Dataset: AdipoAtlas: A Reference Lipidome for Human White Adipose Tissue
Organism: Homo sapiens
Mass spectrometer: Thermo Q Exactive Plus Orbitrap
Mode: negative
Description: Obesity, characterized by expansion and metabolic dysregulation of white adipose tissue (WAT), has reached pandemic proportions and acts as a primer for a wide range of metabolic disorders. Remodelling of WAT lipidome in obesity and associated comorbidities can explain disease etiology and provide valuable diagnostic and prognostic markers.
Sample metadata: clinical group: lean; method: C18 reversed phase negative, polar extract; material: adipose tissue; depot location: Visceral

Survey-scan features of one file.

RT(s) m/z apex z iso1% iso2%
30 132.868 3.7e6 - - -
31 190.928 6.1e7 1 3 1
31 336.859 5.6e7 1 4 4
31 308.864 1.6e7 1 4 3
31 482.789 7.7e6 1 11 13
31 334.863 7.2e6 1 5 4
31 144.943 4.3e6 1 2 11
31 307.856 4.1e6 - - -
31 188.933 3.9e6 1 2 8
31 408.788 3.6e6 1 7 11
31 262.858 3.1e6 1 3 -
31 335.862 3.0e6 1 9 72
31 235.926 2.9e6 1 5 2
31 207.931 2.4e6 1 3 2
31 326.830 2.3e6 1 4 33
31 306.868 2.2e6 1 2 4
31 231.931 1.8e6 1 3 10
31 100.953 1.7e6 - - -
31 145.942 1.7e6 1 9 92
31 353.849 1.6e6 1 4 4
31 396.788 1.6e6 1 5 -
31 292.869 1.5e6 - - -
31 480.793 1.5e6 1 50 -
31 189.931 1.4e6 1 9 98
31 424.783 1.3e6 1 7 -
31 102.949 2.0e7 1 2 1
31 554.719 3.9e6 1 15 12
32 146.938 4.9e7 1 3 1
32 206.973 4.7e6 1 5 2
33 178.978 6.6e6 1 4 1
33 146.939 1.6e7 - - -
36 132.868 2.3e6 - - -
46 146.939 2.6e6 - - -
47 146.939 2.5e6 - - -
51 146.939 2.2e6 - - -
52 134.865 2.1e6 - - -
52 112.986 1.6e6 - - -
53 112.986 1.1e7 - - -
53 134.865 4.0e6 - - -
53 248.960 2.0e6 - - -
55 112.986 2.0e7 - - -
55 156.963 1.5e6 - - -
56 248.960 1.3e7 - - -
56 132.868 4.0e6 - - -
57 102.957 7.4e6 1 1 44
57 134.866 1.3e6 - - -
57 112.985 5.9e7 - - -
58 306.919 7.4e6 1 4 30
58 238.932 7.0e6 1 3 32
58 374.906 4.3e6 1 5 30
58 442.894 3.7e6 1 7 33
58 156.963 2.4e6 1 2 10
58 296.890 2.1e6 1 4 70
58 129.976 1.4e6 - - -
58 228.903 1.4e6 - - -
59 510.881 2.9e6 1 8 33
59 578.869 1.9e6 1 10 32
59 170.944 1.4e6 - - -
59 112.986 6.3e7 1 0 1
59 248.960 2.1e7 1 5 -
59 316.948 1.6e7 1 6 2
59 384.935 9.2e6 1 7 2
59 102.957 8.8e6 1 1 -
59 180.973 8.3e6 1 3 -
59 452.923 7.0e6 1 9 3
59 520.910 4.5e6 1 10 3
59 588.898 3.1e6 1 10 5
59 113.989 1.5e6 - - -
63 112.986 3.5e7 - - -
63 132.868 3.0e6 - - -
67 212.075 1.7e6 - - -
72 112.986 4.6e6 - - -
77 145.087 1.7e6 1 8 -
82 178.978 2.8e6 - - -
82 116.928 1.7e6 - - -
85 203.065 4.5e6 1 12 5
88 116.928 1.9e6 - - -
95 116.928 2.0e6 - - -
98 178.978 3.3e6 1 3 -
98 116.928 1.9e6 - - -
98 206.973 1.7e6 1 5 2
104 116.928 1.9e6 - - -
109 178.978 2.4e6 - - -
109 116.928 1.8e6 - - -
112 174.956 2.1e6 - - -
123 116.928 1.6e6 - - -
128 116.928 1.6e6 - - -
132 293.176 1.7e7 1 18 1
134 178.978 2.2e6 - - -
138 178.978 2.4e6 - - -
140 239.129 1.6e6 1 13 -
145 178.978 2.5e6 - - -
149 178.978 2.3e6 - - -
169 178.978 2.2e6 - - -
174 265.148 6.4e6 1 12 4
181 112.986 1.3e6 - - -
184 112.986 1.3e6 - - -
189 112.986 1.4e6 - - -
191 112.986 1.3e6 - - -
198 112.986 1.5e6 - - -
200 178.978 1.9e6 - - -
202 112.986 1.5e6 - - -
205 178.978 1.8e6 - - -
212 233.155 2.2e6 - - -
216 311.169 2.3e6 1 18 4
216 178.978 1.9e6 - - -
224 132.868 1.4e6 - - -
226 132.868 1.3e6 - - -
228 132.868 1.4e6 - - -
231 178.978 1.8e6 - - -
240 178.978 1.7e6 - - -
242 132.868 1.4e6 - - -
243 174.956 2.9e6 - - -
246 178.978 1.6e6 - - -
247 132.868 1.4e6 - - -
249 178.978 1.6e6 - - -
249 132.868 1.4e6 - - -
253 178.978 1.6e6 - - -
260 212.075 1.6e6 - - -
263 132.868 1.5e6 - - -
266 178.978 1.5e6 - - -
267 325.184 2.9e6 1 20 5
270 250.145 2.0e6 1 14 1
274 178.978 1.4e6 - - -
274 132.868 1.4e6 - - -
275 293.179 1.4e6 1 15 5
279 178.978 1.5e6 - - -
285 112.986 1.8e6 - - -
285 178.978 1.5e6 - - -
286 132.868 1.5e6 - - -
288 178.978 1.5e6 - - -
290 212.075 1.5e6 - - -
292 132.868 1.6e6 - - -
296 112.986 2.0e6 - - -
297 112.986 2.1e6 - - -
299 174.956 3.0e6 - - -
299 132.868 1.5e6 - - -
300 112.986 2.1e6 - - -
301 132.868 1.5e6 - - -
301 178.978 1.3e6 - - -
304 132.868 1.4e6 - - -
305 112.986 2.0e6 - - -
305 178.978 1.4e6 - - -
310 132.868 1.5e6 - - -
311 178.978 1.3e6 - - -
313 212.075 1.5e6 - - -
316 132.868 1.6e6 - - -
320 339.200 2.0e6 1 20 5
324 132.868 1.5e6 - - -
327 112.986 2.0e6 - - -
346 112.986 2.2e6 - - -
352 174.956 3.1e6 - - -
352 112.986 2.3e6 - - -
357 132.868 1.7e6 - - -
363 112.986 2.2e6 - - -
368 112.986 2.2e6 - - -
381 540.331 4.7e6 1 27 5
383 212.075 1.6e6 - - -
387 112.986 2.1e6 - - -
394 573.390 4.7e6 1 30 -
395 112.986 2.0e6 - - -
395 212.075 1.5e6 - - -
401 212.075 1.6e6 - - -
402 132.868 1.9e6 - - -
402 112.986 2.2e6 - - -
404 132.868 1.9e6 - - -
408 132.868 1.9e6 - - -
409 112.986 2.4e6 - - -
410 212.075 1.6e6 - - -
411 112.986 2.4e6 - - -
411 132.868 1.9e6 - - -
412 132.868 1.7e6 - - -
415 112.986 2.5e6 - - -
422 112.986 2.5e6 - - -
427 212.075 1.5e6 - - -
432 132.868 2.0e6 - - -
436 112.986 2.5e6 - - -
442 132.868 2.1e6 - - -
448 132.868 2.0e6 - - -
451 112.986 2.4e6 - - -
452 132.868 1.9e6 - - -
454 112.986 2.6e6 - - -
455 132.868 2.0e6 - - -
459 132.868 2.0e6 - - -
461 112.986 2.6e6 - - -
464 112.986 2.6e6 - - -
464 132.868 2.0e6 - - -
465 174.956 3.2e6 - - -
467 212.075 1.6e6 - - -
471 112.986 2.6e6 - - -
475 112.986 2.6e6 - - -
478 112.986 2.7e6 - - -
481 132.868 2.1e6 - - -
481 112.986 2.6e6 - - -
485 212.075 1.6e6 - - -
488 112.986 2.7e6 - - -
492 112.986 2.5e6 - - -
496 303.233 2.0e6 1 21 2
496 212.075 1.5e6 - - -
496 132.868 2.0e6 - - -
